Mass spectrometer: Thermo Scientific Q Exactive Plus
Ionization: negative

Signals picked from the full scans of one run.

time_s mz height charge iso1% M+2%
285 267.099 1.5e5 - - -
286 222.078 3.3e5 1 12 -
286 360.178 2.0e5 1 14 -
286 199.062 1.6e5 1 9 -
286 408.178 1.5e5 1 18 -
287 247.109 2.8e5 1 14 -
287 342.167 1.8e5 1 15 -
287 175.098 1.0e5 - - -
288 450.146 6.5e5 1 21 3
288 297.067 2.5e5 1 11 -
288 513.141 2.3e5 1 20 -
289 229.156 7.6e5 1 11 -
289 365.136 1.5e5 1 16 -
289 254.067 1.5e5 1 12 -
289 358.199 4.5e5 1 16 -
289 325.068 2.9e5 1 16 -
289 322.141 9.8e4 - - -
291 378.167 3.1e5 1 15 -
291 344.183 1.2e5 - - -
292 300.193 1.5e5 1 17 -
293 227.104 3.4e5 1 11 -
293 189.077 2.2e5 1 8 -
293 232.119 1.5e5 1 10 -
293 176.036 2.0e5 1 8 -
293 329.208 1.5e5 1 15 -
293 217.108 1.1e5 - - -
294 165.103 4.9e5 1 9 -
294 261.135 1.8e5 1 13 -
295 227.056 1.0e6 1 10 -
295 363.109 1.3e5 1 20 -
295 391.151 1.3e5 1 23 -
295 244.065 1.1e5 1 13 -
295 372.214 2.9e5 1 18 -
295 392.183 1.4e5 1 21 -
295 245.151 1.2e5 1 11 -
295 327.073 1.1e5 1 15 22
295 249.038 1.0e5 - - -
296 168.030 1.7e5 - - -
296 216.088 1.5e5 1 12 -
296 324.109 1.4e5 1 15 -
296 109.029 1.3e5 - - -
296 246.077 1.1e5 1 14 -
297 248.060 2.2e5 1 10 -
297 325.007 8.5e5 1 11 8
297 349.214 2.0e5 1 18 -
297 280.083 1.8e5 1 16 -
299 165.056 6.0e5 1 8 -
299 209.046 3.0e5 1 10 -
299 322.105 9.9e4 - - -
299 384.214 3.3e5 1 19 -
299 350.136 2.5e5 1 17 -
300 659.301 9.5e4 1 36 -
301 266.104 9.3e5 1 13 -
301 329.099 1.9e5 1 15 -
301 343.104 1.7e5 1 16 -
301 112.986 5.8e5 - - -
302 293.151 2.1e5 1 17 -
302 364.188 9.9e4 1 22 -
303 344.219 2.7e5 1 19 -
303 279.120 9.5e4 - - -
304 175.061 4.2e5 1 7 -
304 314.173 1.1e5 1 16 -
305 239.104 9.9e5 1 10 -
305 380.147 1.6e5 1 17 -
305 101.061 1.4e5 - - -
306 138.056 7.6e5 1 7 -
306 203.093 2.2e5 1 9 -
306 182.046 2.0e5 1 9 -
306 112.986 5.2e5 - - -
307 137.025 1.2e5 - - -
308 196.062 1.0e6 1 9 -
308 112.986 5.6e5 - - -
308 317.137 1.3e5 - - -
308 328.188 1.2e5 1 15 -
308 263.140 2.9e5 1 16 -
309 305.070 3.7e5 1 13 -
309 315.145 3.5e5 1 17 -
309 378.141 2.0e5 1 13 7
310 293.115 9.2e5 1 14 -
310 245.013 5.5e5 1 8 5
310 153.020 2.8e5 1 6 -
310 261.128 1.3e5 - - -
310 357.215 1.0e5 1 22 -
310 293.101 3.4e5 1 9 -
311 413.205 1.5e5 1 18 -
312 216.088 1.1e5 1 11 -
312 293.151 2.9e5 1 14 -
313 356.147 2.7e5 1 17 -
313 480.294 1.6e5 1 25 -
315 309.120 3.9e5 1 11 -
315 330.204 9.4e4 1 18 -
316 259.155 7.1e5 1 12 -
316 314.209 3.5e5 1 16 -
316 245.093 7.1e5 1 15 -
316 394.162 1.2e5 1 18 -
316 254.067 1.2e5 1 15 -
316 167.072 1.1e5 - - -
317 287.162 2.5e5 1 13 -
317 112.986 5.7e5 - - -
317 259.073 1.7e5 1 14 -
317 172.098 1.3e5 - - -
318 284.162 2.7e5 1 14 -
318 342.167 1.2e5 1 15 -
319 431.120 1.0e5 1 18 -
319 375.120 9.5e4 1 21 15
319 161.082 1.6e5 1 8 -
319 168.030 1.0e5 - - -
319 535.230 9.7e4 1 25 -
320 232.119 1.8e5 1 11 -
320 356.183 1.4e5 1 16 -
320 269.042 3.1e5 1 13 -
320 223.109 1.3e5 1 11 -
321 213.077 1.8e5 1 11 -
321 573.202 1.2e5 1 27 -
321 260.104 3.2e5 1 13 -
323 165.019 6.4e5 - - -
323 388.119 2.1e5 1 17 -
324 470.157 1.4e5 1 23 -
324 571.186 1.2e5 1 30 -
324 225.052 1.1e5 1 12 -
325 293.151 3.9e5 1 15 -
325 215.083 6.1e5 1 12 -
326 316.188 2.9e5 - - -
327 286.178 8.7e5 1 14 -
327 201.077 5.1e5 1 10 -
327 196.025 2.2e5 1 7 -
327 357.215 2.1e5 1 18 -
327 370.162 9.6e4 1 18 -
328 112.986 5.9e5 - - -
328 261.088 2.0e5 1 14 -
329 245.013 9.0e5 1 9 5
330 362.164 1.5e5 1 19 8
330 431.120 1.5e5 1 18 -
330 415.220 1.3e5 1 18 -
331 308.162 1.9e5 1 13 -
331 323.077 1.4e5 1 18 -
331 326.209 1.2e5 1 19 -
331 181.014 1.0e5 - - -
331 131.071 3.3e5 1 6 -
331 630.256 3.2e5 1 31 6
331 428.146 1.0e5 1 25 -
332 224.057 3.0e5 1 13 -
332 332.126 1.6e5 - - -
332 318.149 1.1e5 1 13 -
333 211.061 3.9e5 1 11 -
334 259.073 2.8e5 1 14 -
334 263.140 1.7e5 1 15 -
335 343.199 4.0e5 1 17 -
335 392.183 2.7e5 1 19 -
336 331.131 4.1e5 1 17 10
336 358.199 3.6e5 1 17 -
336 406.198 1.4e5 1 21 -
336 350.172 1.3e5 1 20 -
336 393.199 9.4e4 - - -
337 316.188 8.0e5 1 15 -
337 261.125 6.7e5 - - -
337 275.104 4.4e5 1 16 -
337 330.204 2.8e5 1 17 -
337 267.129 2.3e5 - - -
337 379.184 1.6e5 - - -
337 301.177 1.1e5 - - -
337 429.249 9.6e4 1 24 -
337 227.050 2.3e5 1 10 -
337 199.061 9.7e4 - - -
338 203.093 3.2e5 1 9 -
338 236.093 1.2e5 1 13 -
339 179.119 1.3e5 - - -
339 94.030 1.2e5 - - -
339 295.130 1.2e5 1 15 -
339 313.166 9.7e4 - - -
340 211.025 1.1e5 1 12 -
340 233.007 1.9e5 1 9 -
340 499.205 1.1e5 1 24 -
340 249.997 1.0e5 - - -
341 283.119 3.0e5 1 13 -
341 262.128 1.1e5 - - -
341 349.173 1.8e5 - - -
341 196.062 1.5e5 1 11 -
342 353.146 2.9e5 1 14 9
343 230.103 5.4e5 1 9 -
343 300.193 4.2e5 1 15 3
344 179.035 1.8e5 1 9 -
344 201.114 1.6e5 1 11 -
344 440.183 3.3e5 1 26 -
345 275.144 1.4e5 1 11 -
345 362.165 1.4e5 1 20 -
345 364.152 1.4e5 1 18 -
345 281.107 1.0e5 - - -
346 396.124 1.3e5 1 17 -
346 318.150 1.2e5 1 14 -
346 259.119 1.8e5 1 11 -
347 220.062 3.0e5 1 12 -
347 231.088 1.1e5 1 12 -
348 241.120 1.6e5 1 12 -
348 344.183 1.7e5 1 14 6
348 323.078 1.2e5 1 17 -
348 230.140 1.1e5 - - -
350 363.120 7.0e5 1 19 3
350 311.125 1.2e5 1 14 -
350 332.126 1.1e5 - - -
